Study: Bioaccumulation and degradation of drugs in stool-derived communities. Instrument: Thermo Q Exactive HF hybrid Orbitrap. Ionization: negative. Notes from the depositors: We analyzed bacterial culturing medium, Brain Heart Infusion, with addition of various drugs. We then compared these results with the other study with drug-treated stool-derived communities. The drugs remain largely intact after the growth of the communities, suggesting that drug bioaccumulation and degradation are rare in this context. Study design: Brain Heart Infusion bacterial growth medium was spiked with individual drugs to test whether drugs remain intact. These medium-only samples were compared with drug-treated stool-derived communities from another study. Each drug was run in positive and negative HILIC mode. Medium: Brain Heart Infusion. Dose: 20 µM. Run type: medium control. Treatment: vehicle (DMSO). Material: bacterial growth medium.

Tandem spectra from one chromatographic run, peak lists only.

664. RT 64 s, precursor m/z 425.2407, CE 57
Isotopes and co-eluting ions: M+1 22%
- {54.053, 17%}
- {59.025, 18%}
- {151.908, 22%}
- {213.125, 35%}
- {425.240, 100%}

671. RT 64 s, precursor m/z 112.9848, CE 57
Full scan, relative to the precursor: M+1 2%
- {68.995, 100%}
- {112.985, 3%}

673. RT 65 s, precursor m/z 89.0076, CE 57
- {58.532, 44%}
- {71.013, 100%}
- {87.008, 51%}

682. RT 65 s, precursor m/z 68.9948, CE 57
- {67.488, 5%}
- {68.995, 100%}

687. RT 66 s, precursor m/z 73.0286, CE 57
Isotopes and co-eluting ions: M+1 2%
- {54.581, 3%}
- {70.536, 3%}
- {73.029, 100%}

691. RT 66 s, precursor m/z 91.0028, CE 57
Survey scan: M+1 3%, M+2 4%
- {51.383, 80%}
- {83.750, 100%}

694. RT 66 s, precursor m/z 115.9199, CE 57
- {83.034, 8%}
- {99.925, 71%}
- {104.939, 12%}
- {115.920, 100%}

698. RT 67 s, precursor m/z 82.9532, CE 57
- {60.957, 1%}
- {64.034, 1%}
- {66.958, 13%}
- {82.953, 100%}

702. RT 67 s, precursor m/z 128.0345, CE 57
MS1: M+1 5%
- {62.189, 9%}
- {128.034, 100%}

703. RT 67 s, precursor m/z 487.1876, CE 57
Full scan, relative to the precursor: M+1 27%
- {54.642, 97%}
- {55.135, 81%}
- {69.516, 85%}
- {69.544, 90%}
- {101.290, 87%}
- {168.943, 99%}
- {245.245, 94%}
- {460.037, 100%}

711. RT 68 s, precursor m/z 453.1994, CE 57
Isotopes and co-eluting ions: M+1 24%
- {162.899, 100%}
- {225.089, 86%}
- {326.046, 80%}
- {342.361, 74%}

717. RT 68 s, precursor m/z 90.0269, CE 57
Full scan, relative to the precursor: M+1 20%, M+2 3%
- {50.952, 13%}
- {64.340, 15%}
- {70.189, 14%}
- {71.125, 14%}
- {90.027, 100%}

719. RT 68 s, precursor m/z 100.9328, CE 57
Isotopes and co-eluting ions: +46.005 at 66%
- {54.659, 40%}
- {70.665, 43%}
- {81.586, 36%}
- {91.813, 40%}
- {100.933, 100%}

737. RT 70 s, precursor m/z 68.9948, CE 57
- {68.995, 100%}

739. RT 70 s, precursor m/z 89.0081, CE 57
- {65.935, 38%}
- {71.013, 100%}
- {87.008, 63%}

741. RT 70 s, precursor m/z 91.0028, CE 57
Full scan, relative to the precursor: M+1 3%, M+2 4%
- {70.965, 86%}
- {71.044, 98%}
- {82.931, 100%}

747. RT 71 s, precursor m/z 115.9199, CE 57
- {52.365, 7%}
- {75.827, 7%}
- {85.791, 7%}
- {89.350, 7%}
- {94.710, 7%}
- {99.925, 74%}
- {115.920, 100%}

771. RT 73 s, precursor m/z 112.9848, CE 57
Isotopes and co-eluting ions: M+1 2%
- {68.995, 100%}
- {112.985, 4%}

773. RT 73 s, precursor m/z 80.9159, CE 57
- {80.916, 100%}
- {80.965, 1%}

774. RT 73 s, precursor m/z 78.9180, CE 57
- {78.918, 100%}

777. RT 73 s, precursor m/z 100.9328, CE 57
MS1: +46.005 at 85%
- {84.012, 35%}
- {93.085, 35%}
- {100.933, 100%}

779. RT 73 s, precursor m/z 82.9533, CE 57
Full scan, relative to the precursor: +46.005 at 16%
- {50.440, 1%}
- {66.958, 14%}
- {71.464, 2%}
- {81.000, 2%}
- {82.953, 100%}

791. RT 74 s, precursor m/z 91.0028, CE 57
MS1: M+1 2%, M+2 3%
- {61.018, 86%}
- {81.934, 100%}

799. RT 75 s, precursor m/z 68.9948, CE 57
- {51.122, 5%}
- {56.385, 5%}
- {68.995, 100%}

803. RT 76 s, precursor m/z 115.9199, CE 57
- {74.922, 7%}
- {99.925, 89%}
- {115.920, 100%}

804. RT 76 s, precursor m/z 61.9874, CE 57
- {56.829, 3%}
- {61.987, 100%}

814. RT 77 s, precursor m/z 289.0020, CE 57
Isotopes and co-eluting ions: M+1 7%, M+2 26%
- {76.129, 5%}
- {80.916, 100%}
- {85.881, 6%}
- {93.253, 6%}
- {109.563, 7%}
- {109.988, 6%}
- {114.696, 6%}
- {143.499, 6%}
- {203.633, 6%}

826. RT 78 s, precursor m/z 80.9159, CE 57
- {80.916, 100%}

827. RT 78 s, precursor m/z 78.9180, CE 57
- {78.918, 100%}

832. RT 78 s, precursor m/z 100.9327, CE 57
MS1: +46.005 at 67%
- {55.511, 35%}
- {61.613, 37%}
- {63.254, 33%}
- {63.611, 37%}
- {75.822, 41%}
- {76.355, 33%}
- {84.011, 44%}
- {89.518, 37%}
- {100.933, 100%}
